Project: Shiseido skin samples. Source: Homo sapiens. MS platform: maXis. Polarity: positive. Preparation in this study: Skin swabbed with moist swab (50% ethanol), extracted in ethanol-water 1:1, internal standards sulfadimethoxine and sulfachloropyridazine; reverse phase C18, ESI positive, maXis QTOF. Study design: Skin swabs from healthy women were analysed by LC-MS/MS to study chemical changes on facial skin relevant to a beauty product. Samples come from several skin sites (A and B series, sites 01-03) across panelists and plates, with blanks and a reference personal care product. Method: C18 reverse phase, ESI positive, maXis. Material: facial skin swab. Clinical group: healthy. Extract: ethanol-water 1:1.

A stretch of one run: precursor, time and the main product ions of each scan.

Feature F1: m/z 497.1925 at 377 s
121.0649 <59>
210.9623 <77>
220.1478 <56>
272.9578 <78>
275.1139 <98>
293.1254 <74>
323.0806 <100>
440.0478 <56>
465.8332 <59>
483.9218 <62>

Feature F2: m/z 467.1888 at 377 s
133.0842 <78>
216.9726 <70>
246.1247 <88>
290.8965 <84>
301.1484 <69>
352.3572 <88>
359.8604 <98>
379.1963 <80>
410.8937 <100>
446.1245 <88>

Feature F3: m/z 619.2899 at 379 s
265.1068 <35>
309.2731 <33>
349.2382 <30>
375.2462 <31>
404.2801 <31>
499.3556 <100>
501.3526 <30>
535.7758 <32>
540.0189 <45>
617.3699 <61>

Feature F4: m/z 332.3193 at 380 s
91.0517 <78>
131.0903 <28>
137.0907 <21>
240.2680 <100>
294.9184 <34>
308.9067 <22>
312.9064 <15>
313.1153 <17>
313.2124 <46>
315.1811 <25>

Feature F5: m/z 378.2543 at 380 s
140.0402 <100>
141.0387 <32>
187.9477 <11>
192.0478 <17>
229.0651 <11>
233.9178 <12>
265.2615 <11>
336.8864 <13>
342.8851 <11>
360.2058 <11>

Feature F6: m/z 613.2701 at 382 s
85.0268 <85>
178.1186 <100>
189.1184 <83>
195.1043 <78>
271.1673 <86>
306.0149 <79>
391.8454 <98>
397.8896 <84>
438.3503 <77>
517.3892 <75>

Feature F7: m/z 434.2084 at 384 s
226.0845 <27>
250.9808 <28>
295.1057 <29>
307.0219 <30>
317.2384 <23>
366.9279 <25>
374.8300 <30>
379.3043 <24>
393.2292 <24>
416.2166 <100>

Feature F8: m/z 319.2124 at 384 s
140.0864 <42>
189.0430 <52>
203.0353 <76>
273.1404 <42>
278.9022 <57>
283.2932 <58>
285.2458 <61>
300.8679 <69>
303.1886 <49>
308.9026 <100>

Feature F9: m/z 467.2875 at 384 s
155.1078 <85>
216.1148 <82>
273.1891 <81>
300.9106 <90>
329.8815 <100>
364.6992 <95>
369.8845 <76>
377.1782 <82>
456.8385 <81>
464.2933 <82>

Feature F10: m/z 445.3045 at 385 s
116.9922 <54>
117.0895 <100>
157.1221 <62>
204.1517 <52>
233.1738 <61>
272.8813 <54>
302.8688 <71>
385.2386 <51>
411.2961 <70>
443.1948 <51>

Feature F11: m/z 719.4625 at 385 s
121.1014 <80>
177.1070 <100>
293.2146 <77>
331.1506 <79>
348.2531 <100>
443.7575 <75>
572.3231 <91>
623.9711 <95>
715.7201 <74>
717.4090 <74>

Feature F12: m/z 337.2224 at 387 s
153.0543 <83>
162.0643 <27>
166.1617 <63>
176.0209 <65>
177.0925 <100>
191.1773 <86>
232.9265 <86>
257.0047 <37>
272.8896 <93>
326.0904 <71>
